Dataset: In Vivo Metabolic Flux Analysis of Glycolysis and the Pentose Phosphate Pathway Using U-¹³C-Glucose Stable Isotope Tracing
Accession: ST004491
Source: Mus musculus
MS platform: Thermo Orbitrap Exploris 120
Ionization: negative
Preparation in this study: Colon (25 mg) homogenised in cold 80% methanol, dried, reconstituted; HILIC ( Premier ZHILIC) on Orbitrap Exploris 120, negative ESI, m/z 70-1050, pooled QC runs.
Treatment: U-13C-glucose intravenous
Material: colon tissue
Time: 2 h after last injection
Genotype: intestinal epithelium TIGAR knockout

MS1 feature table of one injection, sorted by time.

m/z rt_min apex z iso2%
293.1795 6.14 3.9e5 - -
466.0020 6.14 3.7e5 - -
547.9450 6.14 3.4e5 - -
113.0155 6.14 3.4e5 - -
809.4173 6.14 3.1e5 - -
429.0320 6.14 3.0e5 - -
339.1999 6.14 3.0e5 - -
543.9443 6.14 2.7e5 - -
525.9473 6.14 2.5e5 - -
209.0303 6.14 2.5e5 - -
533.9482 6.15 1.2e6 - -
203.0866 6.15 1.1e6 - -
621.9293 6.15 9.7e5 - -
201.0710 6.15 7.6e5 - -
524.9616 6.15 4.7e5 1 -
1012.9838 6.15 4.7e5 1 -
623.9240 6.15 3.6e5 - -
408.0116 6.15 2.7e5 - -
592.9954 6.15 2.4e5 - -
410.9139 6.15 1.4e6 1 20
528.4583 6.15 7.2e5 2 -
535.4490 6.15 3.8e5 2 -
827.8897 6.15 3.4e5 1 35
346.0557 6.15 2.5e5 - -
826.8906 6.15 2.4e5 - -
178.8843 6.16 1.3e6 - -
202.0263 6.16 4.6e5 1 -
815.9053 6.16 4.4e5 - -
809.9161 6.16 4.0e5 - -
1035.9552 6.16 2.8e5 1 -
817.4060 6.16 2.7e5 1 -
500.9502 6.16 2.6e5 1 -
114.9493 6.16 9.4e5 - -
304.9791 6.16 5.3e5 - -
527.9701 6.16 5.1e5 1 26
231.1350 6.16 2.8e5 - -
625.9352 6.17 2.8e5 - -
168.9893 6.17 6.2e5 - -
274.8722 6.18 5.2e5 - -
356.9898 6.18 4.8e5 - -
218.9422 6.18 3.2e5 - -
236.9528 6.18 4.5e5 - -
356.9532 6.19 5.1e5 - -
296.8202 6.19 4.4e5 1 -
322.9266 6.19 3.2e5 - -
519.0522 6.19 9.5e5 1 -
822.9360 6.19 3.3e5 1 -
216.8467 6.19 2.4e5 - -
176.8953 6.21 5.7e5 - -
200.8512 6.21 3.7e5 - -
275.0885 6.21 3.4e5 1 -
135.8948 6.21 3.3e5 - -
241.0595 6.22 7.4e5 - -
176.8952 6.24 4.9e5 - -
200.8511 6.24 3.3e5 - -
184.9856 6.24 3.6e5 1 -
317.0990 6.25 3.0e5 1 -
417.0243 6.25 2.9e5 - -
117.9287 6.25 1.5e6 - -
136.8917 6.25 1.0e6 - -
192.9114 6.25 6.1e5 - -
168.9893 6.26 5.6e5 - -
239.8714 6.27 2.5e5 - -
135.8948 6.27 3.7e5 - -
388.9930 6.28 1.1e6 1 -
271.0572 6.28 1.1e6 1 -
289.0678 6.28 3.6e5 1 -
114.9341 6.28 7.6e5 - -
168.9893 6.28 5.6e5 - -
159.9392 6.29 2.9e5 - -
112.0516 6.29 1.0e6 - -
117.9287 6.30 1.5e6 - -
234.8722 6.30 3.7e5 - -
402.0109 6.30 1.4e6 1 -
190.9860 6.31 3.2e5 - -
200.8511 6.31 3.0e5 - -
338.9887 6.32 5.9e5 - -
118.9269 6.32 4.4e5 - -
168.9894 6.33 5.8e5 1 -
338.7953 6.33 3.2e5 - -
117.9287 6.33 1.6e6 - -
237.8712 6.33 4.0e5 - -
334.7975 6.33 2.5e5 - -
240.8707 6.34 5.8e5 - -
135.8948 6.34 3.9e5 - -
141.0169 6.34 4.0e5 - -
238.8701 6.34 3.9e5 - -
191.0197 6.35 7.1e5 - -
176.8953 6.35 5.2e5 - -
337.7964 6.35 2.7e5 - -
370.9227 6.35 2.4e5 - -
196.8948 6.35 3.8e5 - -
89.0244 6.36 7.7e5 - -
340.7960 6.36 4.5e5 - -
195.9058 6.37 1.7e6 - -
620.0201 6.37 1.3e6 - -
191.9838 6.37 7.9e5 - -
395.0878 6.38 6.6e5 1 8
192.9114 6.38 5.6e5 - -
859.0074 6.38 3.1e5 1 19
117.9287 6.39 1.4e6 - -
112.0516 6.39 1.1e6 - -
201.0254 6.39 6.7e5 - -
111.0200 6.39 2.8e5 - -
621.0237 6.39 2.8e5 1 16
111.0088 6.39 8.0e5 - -
176.8953 6.39 5.4e5 - -
134.0472 6.41 4.2e5 - -
184.9547 6.41 4.0e5 - -
111.0200 6.42 1.1e6 - -
196.8948 6.42 6.6e5 - -
201.0255 6.43 1.1e6 1 -
269.4356 6.43 8.0e5 2 -
459.9122 6.43 5.1e5 - -
251.9617 6.43 3.8e5 2 -
561.8608 6.43 2.5e5 1 -
111.0200 6.43 1.2e6 1 -
402.9949 6.43 9.6e5 1 -
598.9021 6.43 9.5e5 - -
538.8809 6.43 7.9e5 2 -
599.8997 6.43 7.6e5 1 10
564.9518 6.43 7.2e5 1 14
218.8579 6.43 5.6e5 - -
268.9368 6.43 4.5e5 - -
458.9147 6.43 2.7e5 - -
111.0088 6.44 1.2e6 - -
136.8919 6.44 7.1e5 - -
168.9893 6.44 6.7e5 - -
427.8514 6.44 5.4e5 - -
134.0472 6.44 4.5e5 - -
199.8510 6.44 1.7e6 - -
215.8595 6.44 5.0e5 - -
184.9547 6.45 5.8e5 - -
99.9257 6.45 4.4e5 - -
200.8512 6.45 4.1e5 - -
140.9649 6.45 3.6e5 1 -
218.8519 6.46 2.0e6 1 -
111.0088 6.46 1.2e6 - -
452.9296 6.46 1.1e6 1 -
196.8948 6.46 7.6e5 - -
292.8367 6.46 4.1e5 - -
159.9392 6.46 3.5e5 - -
219.8522 6.46 2.6e5 - -
316.7790 6.46 2.2e6 1 -
273.0381 6.46 4.3e5 - -
96.9696 6.46 3.7e5 - -
276.8205 6.46 3.5e5 - -
314.7846 6.46 3.5e5 - -
374.9863 6.46 2.7e5 1 -
117.9287 6.46 1.3e6 - -
135.8948 6.46 3.4e5 - -
707.0161 6.46 2.5e5 - -
469.9428 6.47 2.4e5 - -
89.0244 6.48 7.8e5 - -
96.9696 6.49 4.0e5 - -
192.9113 6.49 5.4e5 - -
134.0472 6.49 4.3e5 - -
236.9712 6.50 1.5e6 - -
238.9688 6.50 2.9e5 - -
134.8949 6.50 2.1e6 - -
176.8952 6.50 4.8e5 - -
242.8727 6.50 2.4e5 - -
196.8949 6.52 2.1e6 - -
78.9590 6.52 1.5e6 - -
498.9344 6.52 8.5e5 1 7
192.9114 6.52 6.3e5 - -
497.9368 6.52 5.7e5 - -
197.8950 6.52 2.8e5 - -
442.0171 6.53 2.3e6 1 8
266.9004 6.53 7.3e5 1 8
178.8843 6.53 5.3e5 - -
325.5196 6.53 3.8e5 2 -
652.0464 6.53 3.6e5 - -
166.9751 6.53 2.7e5 - -
269.9104 6.53 2.7e5 - -
176.8952 6.54 5.0e5 - -
200.8512 6.54 3.0e5 - -
96.9696 6.54 2.5e5 - -
254.9816 6.55 2.6e5 - -
89.0244 6.56 7.8e5 - -
784.0031 6.56 2.7e5 - -
173.0091 6.56 4.0e5 - -
785.0019 6.57 2.4e5 - -
696.0229 6.57 3.4e5 2 -
113.0155 6.58 3.3e5 - -
690.0449 6.58 2.4e5 1 -
128.0353 6.58 6.9e5 - -
176.8953 6.58 4.9e5 - -
1003.5994 6.58 3.0e5 2 -
1002.0991 6.58 2.6e5 2 -
114.9493 6.59 7.1e5 - -
689.0463 6.59 2.6e5 - -
306.0719 6.60 1.3e6 2 -
173.0091 6.60 9.2e5 1 12
394.9659 6.60 2.6e5 - -
335.0244 6.60 2.6e5 - -
133.0143 6.60 1.3e6 1 5
361.9962 6.60 1.2e6 - -
296.0635 6.60 3.0e5 - -
232.9536 6.60 2.8e5 - -
272.0888 6.60 2.0e6 1 5
334.0261 6.60 1.7e6 1 -
112.0121 6.60 1.2e6 - -
306.0766 6.60 1.2e6 1 8
128.0353 6.60 9.4e5 1 7
338.0487 6.60 7.0e5 1 9
129.0194 6.60 5.4e5 - -
113.0155 6.60 4.7e5 - -
115.0037 6.60 4.3e5 - -
254.0782 6.60 4.1e5 1 -
74.2296 6.60 3.0e5 - -
175.0183 6.60 2.8e5 - -
672.0737 6.60 2.4e5 - -
711.0699 6.61 1.7e6 1 21
333.5277 6.61 1.7e6 2 -
668.5636 6.61 9.3e5 1 -
667.5642 6.61 9.2e5 - -
403.9861 6.61 8.3e5 1 8
87.0087 6.61 7.2e5 - -
286.0503 6.61 5.2e5 1 -
633.1269 6.61 5.0e5 1 -
323.9752 6.61 4.9e5 1 -
203.0496 6.61 3.8e5 1 -
74.1187 6.61 3.2e5 - -
538.0218 6.61 3.0e5 1 51
143.0462 6.61 2.5e5 - -
156.9446 6.61 2.4e5 - -
363.9916 6.61 6.1e5 - -
194.0298 6.61 4.4e5 1 -
671.0573 6.61 4.3e5 - -
85.0295 6.61 3.6e5 - -
362.9940 6.62 2.1e6 1 7
133.0143 6.62 1.1e6 1 6
334.5276 6.62 5.1e5 1 -
159.9392 6.62 5.5e5 - -
184.9547 6.62 3.9e5 - -
582.0370 6.63 1.7e6 1 -
581.0337 6.63 1.5e6 - -
585.0471 6.63 1.3e6 1 10
196.8949 6.63 1.1e6 - -
402.9949 6.63 1.0e6 1 5
272.8832 6.63 9.5e5 - -
273.8831 6.63 2.4e5 - -
112.0516 6.63 1.0e6 - -
584.0436 6.63 6.4e5 - -
192.9114 6.64 6.3e5 - -
134.0472 6.64 4.0e5 - -
196.9026 6.64 2.9e5 1 -
195.9058 6.65 1.6e6 - -
199.8510 6.65 1.2e6 - -
176.8953 6.66 5.5e5 - -
195.9058 6.67 1.7e6 - -
118.9269 6.67 3.8e5 - -
201.0255 6.67 5.4e5 - -
135.8948 6.67 3.7e5 - -
117.9287 6.68 1.6e6 - -
136.8917 6.68 9.2e5 - -
134.0472 6.68 3.6e5 - -
216.8575 6.68 3.5e5 - -
236.9712 6.69 1.6e6 - -
89.0244 6.69 7.1e5 - -
133.0143 6.69 2.9e5 - -
112.0516 6.70 9.2e5 - -
192.9114 6.71 6.1e5 - -
176.8953 6.71 4.8e5 - -
135.8948 6.71 3.6e5 - -
117.9287 6.71 1.7e6 - -
168.9893 6.71 6.1e5 - -
136.8917 6.72 1.0e6 - -
201.0255 6.72 6.2e5 - -
114.9493 6.72 3.7e5 - -
114.9341 6.73 7.5e5 - -
192.9114 6.74 5.7e5 - -
176.8953 6.74 5.1e5 - -
134.0472 6.74 4.0e5 - -
136.8917 6.75 1.1e6 - -
118.9269 6.75 4.7e5 - -
99.9257 6.75 4.4e5 - -
117.9287 6.77 1.6e6 - -
236.9712 6.79 1.9e6 1 -
168.9893 6.79 6.2e5 - -
159.9392 6.79 3.1e5 - -
176.8952 6.80 4.9e5 - -
112.0517 6.81 9.3e5 - -
134.0472 6.81 3.8e5 - -
135.8948 6.81 3.8e5 - -
190.9860 6.82 3.3e5 - -
411.9355 6.83 2.7e5 - -
89.0244 6.84 7.1e5 - -
135.8948 6.85 3.9e5 - -
238.9688 6.85 3.0e5 1 -
114.9341 6.85 7.8e5 - -
136.8917 6.86 9.7e5 - -
191.9838 6.86 8.4e5 - -
176.8953 6.86 4.8e5 - -
236.9712 6.86 1.9e6 - -
117.9287 6.86 1.7e6 - -
201.0255 6.86 5.4e5 - -
99.9257 6.87 4.0e5 - -
136.8917 6.88 9.9e5 - -
134.0472 6.88 3.5e5 - -
192.9114 6.89 5.9e5 - -
118.9269 6.89 4.5e5 - -
195.9058 6.89 1.6e6 - -
159.9392 6.90 2.8e5 - -
89.0244 6.90 6.8e5 - -
192.9114 6.91 5.0e5 - -
191.9838 6.92 8.4e5 - -
201.0255 6.92 6.0e5 - -
176.8953 6.92 4.8e5 - -
168.9894 6.92 6.4e5 - -
192.9114 6.92 5.5e5 - -
141.0169 6.92 4.9e5 - -
118.9269 6.92 4.7e5 - -
370.9227 6.92 4.3e5 - -
117.9287 6.93 1.8e6 - -
173.1044 6.93 3.7e5 1 -
99.9257 6.94 4.3e5 - -
236.9712 6.95 1.9e6 - -
192.9113 6.95 5.6e5 - -
89.0244 6.96 6.8e5 - -
114.9341 6.97 8.5e5 - -
141.0169 6.98 4.9e5 - -
195.9058 6.98 1.5e6 - -
176.8953 6.98 4.7e5 - -
135.8948 6.98 4.0e5 - -
168.9894 6.99 6.6e5 1 -
89.0244 7.03 6.4e5 - -
173.1044 7.04 2.4e5 - -
117.9287 7.05 1.7e6 - -
99.9257 7.05 4.0e5 - -
190.9860 7.05 3.6e5 - -
78.9590 7.05 2.7e5 - -
168.9893 7.06 6.7e5 - -
201.0255 7.06 6.1e5 - -
481.9772 7.06 3.6e5 - -
199.8510 7.07 9.3e5 - -
99.9257 7.07 4.2e5 - -
538.8948 7.07 2.7e5 - -
192.9114 7.08 4.4e5 - -
78.9590 7.08 3.1e5 - -
117.9287 7.09 1.6e6 - -
135.8948 7.09 3.4e5 - -
89.0244 7.10 6.2e5 - -
240.8707 7.11 6.6e5 - -
114.9493 7.11 3.2e5 - -
201.0255 7.11 5.8e5 - -
238.8701 7.11 5.1e5 - -
135.8948 7.11 3.9e5 - -
336.7957 7.11 2.6e5 - -
234.8722 7.12 4.1e5 - -
136.8917 7.12 9.7e5 - -
112.0517 7.12 9.5e5 - -
337.7965 7.12 4.4e5 - -
176.8952 7.12 3.9e5 - -
89.0244 7.14 6.0e5 - -
239.8714 7.14 2.9e5 - -
236.8705 7.14 2.8e5 - -
342.7982 7.14 2.5e5 1 -
136.8917 7.14 1.0e6 - -
201.0255 7.14 5.3e5 - -
237.8712 7.14 4.4e5 - -
168.9894 7.15 6.7e5 - -
340.7960 7.15 6.5e5 - -
242.8728 7.15 2.8e5 - -
339.7963 7.15 2.9e5 - -
141.0169 7.16 4.7e5 1 -
338.7953 7.16 4.8e5 - -
334.7976 7.16 3.6e5 1 9
296.8293 7.17 2.5e5 1 -
276.8205 7.17 3.8e5 - -
199.8510 7.18 8.6e5 - -
292.8367 7.18 3.9e5 - -
176.8952 7.18 3.7e5 - -
295.8311 7.20 1.0e6 1 -
135.8948 7.20 4.4e5 - -
99.9257 7.20 3.9e5 - -
136.8917 7.21 9.5e5 - -
191.9838 7.21 7.8e5 - -
118.9269 7.22 4.9e5 - -
192.9114 7.23 4.2e5 - -
176.8952 7.23 3.9e5 - -
136.8918 7.24 8.0e5 - -
99.9257 7.25 4.7e5 - -
201.0255 7.26 4.9e5 - -
176.8952 7.27 3.9e5 - -
98.9490 7.27 2.8e5 - -
176.8952 7.28 3.7e5 - -
89.0244 7.29 5.8e5 - -
141.0169 7.29 4.8e5 - -
369.9249 7.29 3.5e5 - -
117.9287 7.29 1.7e6 - -
114.9341 7.30 8.0e5 - -
192.9113 7.30 5.1e5 - -
159.9392 7.30 2.4e5 - -
145.0983 7.32 4.8e5 - -
195.9058 7.32 1.2e6 - -
89.0244 7.35 5.5e5 - -
192.9114 7.35 4.9e5 - -
322.0581 7.35 2.6e5 - -
